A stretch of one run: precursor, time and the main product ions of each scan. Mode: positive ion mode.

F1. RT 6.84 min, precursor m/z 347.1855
95.0856/0.51, 119.0851/0.57, 145.1013/0.57, 257.1537/0.52, 285.1484/0.74, 287.1635/0.83, 303.1584/0.45, 313.1792/0.46, 315.1586/0.61, 331.1539/0.91, 331.1907/0.62, 332.1905/0.53, 333.1320/0.48, 333.1694/1.00

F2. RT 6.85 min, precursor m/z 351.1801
119.0853/0.41, 121.1012/0.43, 171.1168/0.47, 271.1681/0.50, 287.1632/0.48, 289.1432/0.46, 289.1789/0.51, 315.1581/0.43, 317.1371/0.42, 317.1748/0.59, 333.1693/0.69, 335.1482/0.79, 335.1850/0.51, 351.1777/1.00

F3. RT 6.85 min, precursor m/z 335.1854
95.0857/0.24, 107.0855/0.20, 119.0857/0.25, 173.1325/0.20, 201.1275/0.19, 243.1380/0.20, 271.1687/0.24, 273.1486/0.24, 299.1641/0.23, 301.1427/0.29, 317.1747/0.31, 318.1754/0.21, 319.1538/0.33, 335.1838/1.00

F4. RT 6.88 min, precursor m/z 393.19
107.0855/0.36, 119.0854/0.33, 283.1690/0.34, 313.1432/0.36, 329.1743/0.33, 331.1538/0.35, 347.1896/0.34, 357.1684/0.34, 359.1485/0.47, 359.1855/0.44, 375.1790/0.33, 377.1554/0.55, 377.1971/0.38, 393.1858/1.00

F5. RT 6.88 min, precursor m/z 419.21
109.0647/0.20, 119.0852/0.12, 135.0799/0.18, 159.1168/0.12, 164.0710/0.22, 257.1537/0.19, 355.1898/0.26, 357.1689/0.17, 375.1798/0.23, 385.1650/0.25, 397.0231/0.21, 401.1578/0.21, 403.1758/0.21, 419.2106/1.00

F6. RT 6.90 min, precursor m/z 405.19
131.0858/0.14, 133.1013/0.15, 161.0961/0.15, 213.1273/0.14, 281.1531/0.14, 341.1745/0.18, 343.1521/0.15, 371.1479/0.15, 371.1853/0.18, 387.1796/0.18, 388.1819/0.15, 389.1583/0.16, 389.1974/0.16, 405.1871/1.00

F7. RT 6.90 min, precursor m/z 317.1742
93.0699/0.18, 107.0853/0.19, 109.1014/0.22, 119.0855/0.23, 157.1010/0.22, 159.0679/0.22, 159.1170/0.18, 161.0959/0.26, 197.1320/0.24, 271.1335/0.18, 271.1693/0.25, 299.1638/0.27, 299.2000/0.23, 317.1740/1.00

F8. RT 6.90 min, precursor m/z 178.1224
91.0543/0.15, 119.0492/0.47, 120.0525/0.05, 133.1011/0.03, 178.1226/1.00

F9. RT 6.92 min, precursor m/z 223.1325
93.0699/0.62, 107.0854/0.33, 121.0653/0.32, 121.1012/0.20, 155.9750/0.33, 159.1171/0.25, 163.1119/0.36, 165.0550/0.74, 165.0911/1.00, 176.9806/0.54, 177.1272/0.25, 199.9963/0.43, 205.1225/0.45, 223.1330/0.90

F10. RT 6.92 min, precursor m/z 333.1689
95.0856/0.12, 107.0852/0.17, 119.0855/0.16, 135.0802/0.12, 145.1011/0.15, 171.1163/0.19, 185.1325/0.13, 205.0840/0.15, 227.1432/0.15, 269.1534/0.22, 287.1642/0.17, 315.1580/0.23, 315.1954/0.22, 333.1671/1.00

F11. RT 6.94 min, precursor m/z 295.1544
107.0858/0.38, 121.1012/0.96, 149.0963/0.51, 171.1165/0.36, 189.1275/0.55, 191.1068/0.51, 213.1277/0.39, 231.1381/1.00, 235.1335/0.37, 259.1325/0.72, 261.1489/0.39, 277.1426/0.81, 279.1588/0.46, 295.1505/0.93

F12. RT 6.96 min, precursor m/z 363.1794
161.0961/0.16, 257.1528/0.22, 283.1685/0.16, 299.1628/0.30, 301.1430/0.18, 301.1794/0.18, 317.1744/0.27, 327.1588/0.23, 329.1382/0.19, 329.1741/0.26, 345.1694/0.44, 347.1508/0.27, 347.1837/0.26, 363.1789/1.00

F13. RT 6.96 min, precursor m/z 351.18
101.0598/0.69, 145.1012/0.37, 171.1167/0.36, 287.1634/0.49, 289.1429/0.41, 289.1793/0.40, 305.1735/0.40, 315.1576/0.46, 317.1378/0.59, 317.1746/0.64, 333.1685/0.50, 335.1481/0.54, 335.1805/0.59, 351.1776/1.00

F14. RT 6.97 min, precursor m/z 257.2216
95.0855/0.13, 121.1017/0.07, 177.1639/0.07, 194.1899/0.17, 212.2010/0.07, 240.1957/1.00, 241.1995/0.21, 242.1057/0.05, 257.2229/0.10

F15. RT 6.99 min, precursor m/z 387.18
105.0700/0.04, 107.0856/0.10, 109.0649/0.05, 119.0855/0.04, 121.1012/0.11, 123.1166/0.04, 131.0857/0.09, 133.1013/0.05, 149.0960/0.05, 157.1011/0.04, 347.1459/0.08, 347.1838/0.11, 369.1706/0.08, 387.1777/1.00

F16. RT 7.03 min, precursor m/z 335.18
93.0698/0.23, 107.0856/0.28, 119.0856/0.27, 145.1011/0.25, 171.1171/0.32, 215.1434/0.26, 271.1688/0.31, 273.1467/0.28, 299.1638/0.26, 301.1431/0.58, 317.1738/0.45, 318.1751/0.24, 319.1539/0.48, 335.1834/1.00

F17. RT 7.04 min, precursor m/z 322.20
119.0855/0.05, 121.0648/0.17, 121.1010/0.05, 124.0757/0.09, 175.1117/0.05, 209.0807/0.11, 220.1330/0.05, 231.1380/0.05, 259.1685/0.06, 287.1636/0.07, 304.1901/0.23, 305.1370/0.08, 305.1746/0.10, 322.2013/1.00

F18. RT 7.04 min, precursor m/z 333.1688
105.0698/0.14, 131.0854/0.15, 133.1009/0.15, 145.1013/0.14, 171.1164/0.16, 185.1322/0.14, 227.1432/0.14, 269.1534/0.25, 287.1638/0.24, 315.1587/0.28, 315.1955/0.18, 316.1590/0.18, 317.1720/0.18, 333.1675/1.00

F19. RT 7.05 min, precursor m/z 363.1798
161.0965/0.16, 168.0659/0.19, 171.1167/0.17, 179.1064/0.22, 283.1685/0.16, 299.1639/0.26, 301.1422/0.20, 301.1794/0.19, 317.1739/0.20, 329.1743/0.19, 345.1697/0.32, 347.1544/0.20, 347.1866/0.19, 363.1788/1.00

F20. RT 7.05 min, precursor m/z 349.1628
107.0856/0.26, 171.1169/0.25, 257.1274/0.26, 269.1532/0.26, 285.1223/0.29, 285.1489/0.26, 287.1639/0.27, 303.1581/0.27, 313.1785/0.25, 315.1581/0.28, 331.1534/0.44, 331.1913/0.33, 333.1692/0.45, 349.1637/1.00

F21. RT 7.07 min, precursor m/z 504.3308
81.0700/0.05, 93.0699/0.08, 95.0492/0.07, 109.0646/0.08, 109.1014/0.06, 110.0965/1.00, 111.0997/0.06, 135.0805/0.06, 136.0623/0.11, 430.3311/0.11, 486.3217/0.25, 487.3255/0.14, 504.3322/0.87

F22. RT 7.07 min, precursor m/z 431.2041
81.0701/0.18, 93.0698/0.17, 95.0491/0.10, 107.0857/0.19, 109.1010/0.16, 119.0856/0.19, 121.1013/0.09, 123.0802/0.11, 131.0854/0.11, 133.1011/0.12, 145.1013/0.11, 369.2080/0.10, 413.1955/0.19, 431.2061/1.00

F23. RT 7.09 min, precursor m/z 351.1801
95.0856/0.12, 101.0598/1.00, 109.0649/0.14, 119.0855/0.15, 121.1012/0.12, 159.1168/0.11, 187.1116/0.13, 287.1638/0.18, 315.1581/0.12, 317.1745/0.18, 333.1692/0.16, 335.1480/0.15, 335.1855/0.18, 351.1784/0.31

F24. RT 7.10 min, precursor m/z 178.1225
91.0543/0.15, 119.0491/0.44, 120.0525/0.04, 133.1010/0.02, 178.1226/1.00

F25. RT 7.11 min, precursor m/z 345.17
81.0701/0.04, 161.0960/0.04, 183.1165/0.04, 271.1694/0.09, 281.1544/0.07, 285.1482/0.04, 299.1641/0.09, 313.1398/0.05, 327.1205/0.04, 327.1585/0.13, 327.1948/0.04, 328.1587/0.04, 328.1953/0.04, 345.1679/1.00

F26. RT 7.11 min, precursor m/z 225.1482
84.9598/0.20, 95.0856/0.11, 107.0855/0.20, 109.1012/1.00, 110.1046/0.10, 121.1011/0.22, 143.9965/0.11, 147.1167/0.23, 149.0961/0.29, 162.0075/0.30, 165.1274/0.12, 189.1275/0.18, 207.1379/0.20, 225.1485/0.27

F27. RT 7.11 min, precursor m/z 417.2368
95.0493/0.26, 105.0697/0.26, 107.0855/0.16, 109.0649/0.14, 119.0854/0.25, 121.1012/0.32, 135.0806/0.26, 145.1017/0.16, 147.0805/0.13, 173.0962/0.15, 253.2013/0.26, 357.2060/0.21, 395.0240/0.15, 417.2386/1.00

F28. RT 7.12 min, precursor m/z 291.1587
81.0697/0.11, 95.0854/0.12, 105.0696/0.12, 133.1008/0.15, 145.1013/0.18, 157.1014/0.13, 159.1163/0.13, 161.0960/0.13, 173.0955/0.11, 227.1430/0.13, 231.1383/0.22, 245.1531/0.19, 273.1478/0.24, 291.1571/1.00

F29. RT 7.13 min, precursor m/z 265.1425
87.0442/0.35, 95.0855/0.08, 121.1010/0.18, 123.0805/0.08, 133.1012/0.19, 159.1170/0.19, 173.1329/0.13, 175.0016/0.23, 205.1221/0.13, 219.1376/0.27, 243.1003/0.22, 247.1329/0.24, 249.1491/0.14, 265.1418/1.00

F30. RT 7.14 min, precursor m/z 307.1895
107.0856/0.06, 109.0647/0.09, 119.0855/0.06, 123.0803/0.11, 133.1012/0.06, 151.0754/1.00, 152.0790/0.12, 189.1273/0.29, 207.1380/0.47, 208.1418/0.09, 231.1378/0.07, 249.1479/0.06, 289.1788/0.12, 307.1892/0.32

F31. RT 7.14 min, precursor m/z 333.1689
95.0855/0.20, 105.0699/0.16, 145.1012/0.16, 157.1014/0.16, 171.1164/0.23, 173.1324/0.20, 241.1590/0.17, 257.1305/0.19, 269.1531/0.23, 287.1636/0.22, 297.1483/0.16, 315.1588/0.28, 315.1957/0.22, 333.1677/1.00

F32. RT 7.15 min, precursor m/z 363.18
107.0854/0.15, 157.1012/0.13, 283.1692/0.16, 299.1645/0.18, 301.1433/0.14, 301.1795/0.16, 317.1743/0.14, 327.1582/0.20, 329.1744/0.17, 345.1706/0.28, 346.1685/0.17, 347.1484/0.19, 347.1857/0.22, 363.1788/1.00

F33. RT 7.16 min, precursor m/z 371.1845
107.0856/0.10, 109.1012/0.06, 131.0861/0.06, 145.1012/0.06, 146.0811/0.11, 151.0756/0.09, 157.1013/0.10, 205.1228/0.06, 291.1589/0.10, 309.1712/0.12, 331.1509/0.13, 331.1893/0.11, 337.1627/0.11, 371.1837/1.00

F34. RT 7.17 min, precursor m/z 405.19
95.0491/0.16, 105.0699/0.10, 107.0858/0.17, 119.0854/0.19, 123.0803/0.18, 145.1011/0.16, 157.1008/0.16, 313.1775/0.15, 343.1527/0.16, 343.1913/0.19, 371.1861/0.21, 387.1794/0.16, 389.1968/0.21, 405.1855/1.00

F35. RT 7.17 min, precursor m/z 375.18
95.0858/0.10, 105.0698/0.09, 107.0857/0.10, 121.1010/0.11, 159.1170/0.09, 169.1011/0.10, 269.1546/0.06, 311.1625/0.13, 329.1742/0.16, 335.1870/0.09, 357.1692/0.15, 357.2073/0.12, 359.1870/0.10, 375.1779/1.00

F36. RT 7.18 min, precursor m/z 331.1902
93.0699/0.16, 107.0855/0.19, 119.0857/0.16, 157.1018/0.22, 187.1109/0.13, 225.1279/0.13, 229.1225/0.15, 231.1391/0.25, 267.1736/0.17, 285.1485/0.16, 285.1844/0.38, 313.1789/0.67, 314.1802/0.19, 331.1890/1.00

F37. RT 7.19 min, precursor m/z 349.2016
95.0855/0.29, 105.0697/0.28, 109.0647/0.29, 119.0855/0.30, 145.1013/0.37, 159.1163/0.30, 285.1819/0.29, 287.1640/0.32, 313.1785/0.36, 315.1954/0.63, 331.1524/0.46, 331.1903/0.63, 333.1688/0.50, 349.2002/1.00

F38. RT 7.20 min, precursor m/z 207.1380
84.9598/1.00, 102.9703/0.21, 120.9809/0.08, 125.9862/0.18, 143.9968/0.43, 149.0600/0.06, 162.0074/0.04, 184.9693/0.06, 207.1385/0.05

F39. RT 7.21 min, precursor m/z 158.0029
78.9972/0.09, 90.9766/0.04, 97.0076/0.43, 106.9920/0.42, 125.0025/1.00, 128.9507/0.14, 135.9453/0.06, 146.9613/0.10, 153.9557/0.04

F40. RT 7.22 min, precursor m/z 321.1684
107.0854/0.18, 119.0855/0.20, 121.1010/0.17, 133.1012/0.19, 159.1173/0.28, 171.1167/0.18, 173.1325/0.18, 215.1435/0.18, 257.1542/0.29, 275.1642/0.23, 303.1578/0.43, 305.1375/0.19, 305.1734/0.21, 321.1676/1.00

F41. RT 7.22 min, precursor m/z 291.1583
105.0702/0.16, 119.0856/0.16, 121.1016/0.17, 145.1011/0.20, 157.1013/0.22, 171.1168/0.19, 173.1330/0.16, 185.1321/0.23, 219.1747/0.16, 231.1383/0.18, 245.1533/0.24, 273.1484/0.35, 273.1849/0.18, 291.1571/1.00

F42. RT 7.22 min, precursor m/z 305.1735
95.0854/0.17, 107.0855/0.19, 109.0647/0.16, 135.0804/0.16, 145.1010/0.21, 157.1012/0.18, 159.1169/0.17, 171.1168/0.20, 173.1330/0.16, 185.1324/0.16, 199.1484/0.17, 259.1692/0.22, 287.1632/0.24, 305.1728/1.00

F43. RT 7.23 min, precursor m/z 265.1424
81.0700/0.11, 87.0442/0.26, 107.0855/0.15, 119.0856/0.11, 121.1011/0.13, 159.1169/0.17, 173.1329/0.14, 175.0020/0.13, 201.1268/0.15, 219.1377/0.16, 229.1218/0.12, 247.1335/0.15, 249.1484/0.17, 265.1416/1.00

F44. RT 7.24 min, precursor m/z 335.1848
107.0856/0.37, 119.0855/0.24, 121.1009/0.22, 171.1171/0.19, 185.1321/0.18, 257.1532/0.20, 271.1685/0.36, 273.1476/0.22, 289.1796/0.35, 299.1628/0.21, 317.1741/0.45, 317.2110/0.22, 319.1532/0.22, 335.1834/1.00

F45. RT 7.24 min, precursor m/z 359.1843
95.0860/0.13, 119.0859/0.12, 121.1013/0.06, 133.1022/0.06, 145.1017/0.21, 157.1008/0.07, 171.1175/0.15, 253.1596/0.06, 313.1785/0.13, 319.1529/0.17, 319.1896/0.14, 341.1388/0.06, 341.1756/0.20, 359.1850/1.00

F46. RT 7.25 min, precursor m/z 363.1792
107.0854/0.19, 119.0857/0.21, 149.0233/0.19, 271.1690/0.18, 283.1683/0.20, 299.1630/0.28, 301.1795/0.23, 317.1726/0.24, 327.1611/0.24, 329.1745/0.30, 345.1689/0.27, 347.1492/0.24, 347.1865/0.21, 363.1780/1.00

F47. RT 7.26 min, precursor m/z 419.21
95.0856/0.25, 105.0698/0.21, 107.0853/0.20, 109.0650/0.20, 121.1012/0.22, 133.1013/0.13, 145.1010/0.12, 161.0960/0.11, 173.0959/0.11, 339.1958/0.11, 355.1900/0.22, 385.1624/0.13, 401.1956/0.22, 419.2062/1.00

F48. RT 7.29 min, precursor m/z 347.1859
93.0702/0.11, 119.0856/0.14, 121.1010/0.14, 145.1011/0.11, 159.1172/0.12, 185.1322/0.12, 225.1273/0.14, 283.1682/0.20, 301.1786/0.15, 311.1638/0.20, 329.1742/0.31, 330.1763/0.14, 331.1530/0.14, 347.1839/1.00

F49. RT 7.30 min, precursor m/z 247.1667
105.0101/0.05, 124.0869/1.00, 125.0908/0.07, 216.1019/0.15, 247.1664/0.06

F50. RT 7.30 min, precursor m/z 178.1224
91.0543/0.17, 119.0492/0.49, 120.0525/0.06, 133.1008/0.02, 178.1227/1.00

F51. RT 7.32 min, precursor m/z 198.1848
97.0076/0.15, 100.0757/0.09, 106.9919/0.46, 125.0025/1.00, 158.0029/0.51, 174.9849/0.08, 176.0133/0.34

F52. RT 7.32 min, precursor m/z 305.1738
95.0854/0.14, 107.0855/0.14, 119.0855/0.16, 157.1012/0.19, 159.1165/0.27, 185.1322/0.21, 201.1272/0.18, 219.1743/0.30, 227.1429/0.18, 259.1691/0.27, 269.1529/0.18, 287.1640/0.44, 288.1631/0.17, 305.1733/1.00

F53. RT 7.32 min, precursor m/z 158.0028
78.9973/0.10, 90.9766/0.05, 97.0077/0.44, 106.9920/0.41, 125.0025/1.00, 128.9508/0.14, 135.9454/0.06, 146.9614/0.10, 153.9557/0.06

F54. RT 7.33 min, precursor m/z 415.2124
93.0699/0.14, 95.0859/0.08, 107.0857/0.15, 109.1011/0.07, 112.1120/0.17, 119.0853/0.07, 145.1013/0.08, 157.1023/0.07, 175.0747/0.06, 355.1890/0.17, 371.0258/0.09, 375.1769/0.14, 375.2165/0.09, 415.2156/1.00

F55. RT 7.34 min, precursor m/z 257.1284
140.0681/0.10, 200.0944/0.15, 201.1387/0.10, 212.1074/0.23, 228.0894/0.47, 229.0972/0.41, 229.1336/0.65, 230.1361/0.11, 234.9519/0.08, 240.1015/0.09, 241.0984/0.11, 242.1050/0.65, 243.1080/0.17, 257.1292/1.00

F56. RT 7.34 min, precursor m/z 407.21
95.0856/0.24, 107.0853/0.27, 119.0859/0.24, 131.0855/0.22, 145.1011/0.22, 157.1014/0.24, 159.1169/0.23, 327.1582/0.26, 345.1690/0.34, 373.1644/0.24, 373.2013/0.23, 389.1990/0.22, 391.1757/0.23, 407.2053/1.00

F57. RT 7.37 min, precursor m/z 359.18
107.0857/0.05, 123.0805/0.13, 145.1013/0.12, 173.0965/0.06, 175.1117/0.06, 183.1173/0.06, 197.1323/0.05, 299.2000/0.06, 313.1781/0.06, 319.1498/0.11, 341.1375/0.06, 341.1748/0.12, 342.1745/0.06, 359.1841/1.00

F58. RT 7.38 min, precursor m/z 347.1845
107.0855/0.14, 119.0856/0.10, 131.0857/0.10, 145.1011/0.13, 171.1160/0.10, 173.1321/0.11, 255.1743/0.11, 283.1689/0.14, 287.1624/0.10, 301.1794/0.17, 329.1742/0.33, 330.1750/0.12, 331.1522/0.13, 347.1840/1.00

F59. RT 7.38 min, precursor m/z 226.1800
81.0700/0.27, 83.0857/0.25, 90.9767/0.13, 93.0699/0.11, 95.0855/0.23, 97.1012/0.17, 107.0855/0.20, 121.1012/0.17, 163.1481/0.33, 180.1746/0.68, 181.1588/0.10, 181.1781/0.12, 198.1852/0.10, 226.1802/1.00

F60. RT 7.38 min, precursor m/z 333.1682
81.0701/0.17, 95.0854/0.21, 105.0699/0.17, 107.0857/0.24, 119.0854/0.19, 145.1011/0.21, 157.1015/0.17, 159.1170/0.21, 171.1166/0.21, 269.1528/0.25, 287.1634/0.23, 297.1488/0.19, 315.1583/0.39, 333.1674/1.00

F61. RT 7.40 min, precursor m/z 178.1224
91.0543/0.14, 119.0492/0.43, 120.0524/0.05, 133.1012/0.02, 136.1119/0.03, 161.0959/0.02, 178.1226/1.00

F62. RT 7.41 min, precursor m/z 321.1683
95.0854/0.19, 107.0854/0.16, 121.1010/0.17, 157.1009/0.18, 159.1167/0.23, 175.1113/0.15, 215.1431/0.23, 243.1378/0.17, 257.1534/0.28, 275.1638/0.25, 285.1485/0.23, 303.1584/0.30, 305.1743/0.26, 321.1678/1.00

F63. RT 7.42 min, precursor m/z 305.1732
107.0856/0.21, 109.0650/0.16, 121.1009/0.16, 143.0852/0.15, 159.1168/0.18, 171.1165/0.19, 173.0965/0.15, 201.1275/0.22, 245.1541/0.15, 259.1689/0.19, 269.1527/0.19, 287.1637/0.44, 288.1601/0.15, 305.1729/1.00

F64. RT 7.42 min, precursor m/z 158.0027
78.9972/0.09, 90.9768/0.06, 97.0076/0.43, 106.9919/0.42, 125.0024/1.00, 128.9506/0.14, 135.9453/0.06, 146.9612/0.09, 153.9557/0.06

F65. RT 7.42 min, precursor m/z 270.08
194.0598/0.05, 210.0550/0.32, 211.0586/0.04, 238.0498/1.00, 239.0527/0.20, 254.2113/0.24

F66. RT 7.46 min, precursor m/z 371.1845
81.0700/0.06, 93.0697/0.05, 95.0855/0.05, 107.0854/0.06, 147.0802/0.06, 177.0907/0.05, 325.1786/0.09, 331.1541/0.07, 331.1895/0.11, 336.1892/0.05, 337.1625/0.05, 353.1738/0.06, 354.1699/0.05, 371.1835/1.00

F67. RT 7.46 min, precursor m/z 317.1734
105.0700/0.21, 119.0856/0.28, 133.1012/0.23, 145.1013/0.22, 157.1010/0.30, 159.1168/0.22, 171.1163/0.23, 197.1325/0.26, 211.1483/0.21, 271.1687/0.39, 299.1635/0.33, 299.1986/0.22, 300.1642/0.21, 317.1735/1.00

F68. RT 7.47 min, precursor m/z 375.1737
81.0701/0.08, 107.0853/0.08, 119.0856/0.12, 159.1167/0.08, 185.1321/0.07, 203.1064/0.08, 269.1544/0.07, 311.1628/0.07, 313.1423/0.13, 329.1756/0.11, 357.1689/0.15, 357.2053/0.14, 359.1853/0.12, 375.1776/1.00

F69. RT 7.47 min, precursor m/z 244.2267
86.0601/0.07, 100.0757/0.23, 226.1832/0.13, 226.2166/1.00, 227.2200/0.22, 244.2270/0.41

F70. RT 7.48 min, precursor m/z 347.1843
81.0700/0.11, 109.1009/0.12, 119.0855/0.10, 121.1013/0.11, 133.1014/0.12, 157.1009/0.14, 159.1170/0.12, 171.1170/0.14, 185.1326/0.11, 283.1688/0.19, 301.1796/0.13, 311.1644/0.12, 329.1743/0.32, 347.1838/1.00

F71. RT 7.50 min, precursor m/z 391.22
149.0234/1.00, 150.0266/0.10, 167.0342/0.10, 221.1154/0.04, 375.1793/0.05

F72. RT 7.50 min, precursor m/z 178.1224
91.0543/0.12, 119.0492/0.41, 120.0525/0.04, 136.1121/0.08, 178.1227/1.00

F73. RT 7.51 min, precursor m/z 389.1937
105.0700/0.07, 135.0804/0.07, 159.1171/0.07, 187.1123/0.07, 311.1639/0.07, 325.1792/0.08, 327.1590/0.07, 327.1942/0.07, 340.8213/0.07, 343.1889/0.07, 344.1891/0.07, 349.1607/0.07, 371.1867/0.14, 389.1963/1.00

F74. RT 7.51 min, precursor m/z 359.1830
87.0442/0.06, 95.0857/0.11, 107.0856/0.05, 109.0646/0.05, 159.1167/0.05, 189.0920/0.06, 199.1115/0.06, 313.1785/0.12, 319.1520/0.13, 323.1648/0.05, 341.1723/0.07, 341.2102/0.05, 342.1755/0.05, 359.1829/1.00

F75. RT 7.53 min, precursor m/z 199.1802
88.9685/0.10, 97.0076/0.18, 100.0757/0.29, 106.9920/0.49, 125.0026/1.00, 128.9507/0.65, 135.9454/0.22, 146.9613/0.45, 153.9558/0.15, 158.0030/0.48, 158.9614/0.25, 176.0133/0.36, 176.9697/0.09, 199.1804/0.33

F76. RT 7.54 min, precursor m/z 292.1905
79.0544/0.11, 81.0700/0.81, 105.0698/0.07, 107.0856/0.38, 109.0648/0.41, 109.1012/0.07, 135.0807/0.11, 152.1070/0.10, 153.0913/0.16, 167.1063/0.06, 184.1332/0.28, 219.1750/0.08, 275.1629/0.08, 292.1900/1.00

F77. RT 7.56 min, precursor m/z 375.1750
81.0700/0.07, 95.0851/0.08, 107.0859/0.15, 131.0853/0.07, 133.1010/0.07, 145.1010/0.15, 157.1012/0.09, 173.0962/0.07, 265.1568/0.07, 311.1633/0.14, 357.1683/0.18, 357.2057/0.13, 358.1690/0.07, 375.1775/1.00

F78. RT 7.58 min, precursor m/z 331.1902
81.0700/0.08, 105.0699/0.08, 107.0855/0.14, 119.0856/0.09, 145.1010/0.13, 171.1165/0.15, 173.0965/0.08, 185.1319/0.15, 197.1312/0.08, 285.1843/0.21, 313.1416/0.14, 313.1791/0.26, 314.1807/0.08, 331.1890/1.00

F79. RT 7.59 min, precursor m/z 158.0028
78.9972/0.08, 90.9767/0.06, 97.0076/0.41, 106.9920/0.41, 125.0025/1.00, 128.9507/0.13, 135.9454/0.07, 146.9613/0.10, 153.9561/0.05

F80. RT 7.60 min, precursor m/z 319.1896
91.0543/0.32, 119.0857/0.40, 121.1008/0.30, 133.1006/0.26, 145.1011/0.34, 157.1015/0.41, 171.1164/0.37, 173.0954/0.29, 199.1479/0.28, 283.1685/0.35, 301.1426/0.29, 301.1787/0.56, 303.1587/0.34, 319.1895/1.00

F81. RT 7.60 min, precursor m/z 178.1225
91.0543/0.16, 119.0492/0.50, 120.0524/0.05, 133.1010/0.02, 178.1227/1.00

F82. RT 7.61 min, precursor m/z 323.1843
87.0442/1.00, 101.0596/0.17, 107.0855/0.17, 109.1012/0.14, 119.0856/0.14, 123.0804/0.14, 133.1013/0.16, 179.1431/0.15, 259.1690/0.15, 261.1479/0.16, 289.1785/0.21, 305.1745/0.25, 307.1541/0.19, 323.1823/0.47

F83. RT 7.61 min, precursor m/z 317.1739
81.0701/0.23, 95.0855/0.20, 107.0856/0.25, 119.0856/0.27, 121.1012/0.26, 133.1011/0.25, 145.1013/0.24, 157.1016/0.22, 173.0966/0.21, 197.1325/0.28, 271.1687/0.21, 299.1643/0.31, 299.2008/0.27, 317.1740/1.00

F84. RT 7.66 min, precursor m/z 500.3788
99.0803/0.04, 115.0753/0.09, 117.0910/1.00, 118.0943/0.07, 175.1329/0.40, 233.1749/0.13, 447.3464/0.11, 483.3535/0.05

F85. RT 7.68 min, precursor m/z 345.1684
95.0856/0.06, 109.1011/0.06, 123.0803/0.09, 157.1011/0.11, 217.1218/0.10, 223.1693/0.09, 251.1645/0.09, 253.1583/0.06, 281.1524/0.25, 299.1638/0.13, 309.1481/0.10, 327.1584/0.28, 327.1929/0.06, 345.1677/1.00

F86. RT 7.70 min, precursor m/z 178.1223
91.0543/0.14, 119.0492/0.47, 120.0525/0.05, 133.1013/0.02, 178.1227/1.00

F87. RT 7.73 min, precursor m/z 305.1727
93.0700/0.18, 119.0856/0.18, 135.0805/0.16, 137.0963/0.19, 157.1012/0.20, 159.1168/0.24, 185.1324/0.18, 241.1584/0.24, 245.1534/0.27, 259.1440/0.13, 259.1690/0.25, 287.1634/0.43, 287.1966/0.13, 305.1730/1.00

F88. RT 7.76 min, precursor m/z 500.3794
93.0700/0.05, 115.0752/0.16, 117.0910/1.00, 130.0863/0.10, 175.1331/0.38, 233.1747/0.13, 373.2001/0.22, 447.3484/0.12

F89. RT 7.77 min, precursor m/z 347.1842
93.0700/0.12, 95.0855/0.07, 107.0854/0.12, 119.0859/0.11, 135.0807/0.06, 135.1164/0.07, 159.1170/0.07, 171.1168/0.12, 283.1683/0.18, 301.1798/0.16, 311.1628/0.12, 329.1737/0.31, 331.1538/0.17, 347.1836/1.00

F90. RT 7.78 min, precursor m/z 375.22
81.0701/0.07, 93.0700/0.08, 109.0648/0.09, 157.1011/0.07, 159.1172/0.13, 203.1053/0.14, 267.1744/0.07, 311.1633/0.08, 329.1762/0.07, 331.1898/0.08, 357.1687/0.07, 357.2081/0.08, 359.1853/0.07, 375.2157/1.00

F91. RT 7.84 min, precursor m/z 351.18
93.0701/0.29, 95.0855/0.33, 97.0648/0.37, 107.0856/0.42, 109.0651/0.51, 121.0650/1.00, 123.0805/0.32, 171.1171/0.28, 271.1689/0.33, 289.1794/0.54, 307.1894/0.40, 317.1742/0.39, 335.1852/0.30, 351.1775/0.50

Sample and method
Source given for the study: environmental samples
Mass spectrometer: Q Exactive
Preparation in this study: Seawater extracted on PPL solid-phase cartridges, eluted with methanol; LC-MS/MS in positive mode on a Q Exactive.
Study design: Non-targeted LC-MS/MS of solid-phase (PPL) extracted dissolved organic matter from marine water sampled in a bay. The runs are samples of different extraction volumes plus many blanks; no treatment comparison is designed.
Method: positive mode
Extract: PPL solid-phase extraction
Material: seawater dissolved organic matter
Project: Marine DOM Hawaii K-Bay Survey
Tags: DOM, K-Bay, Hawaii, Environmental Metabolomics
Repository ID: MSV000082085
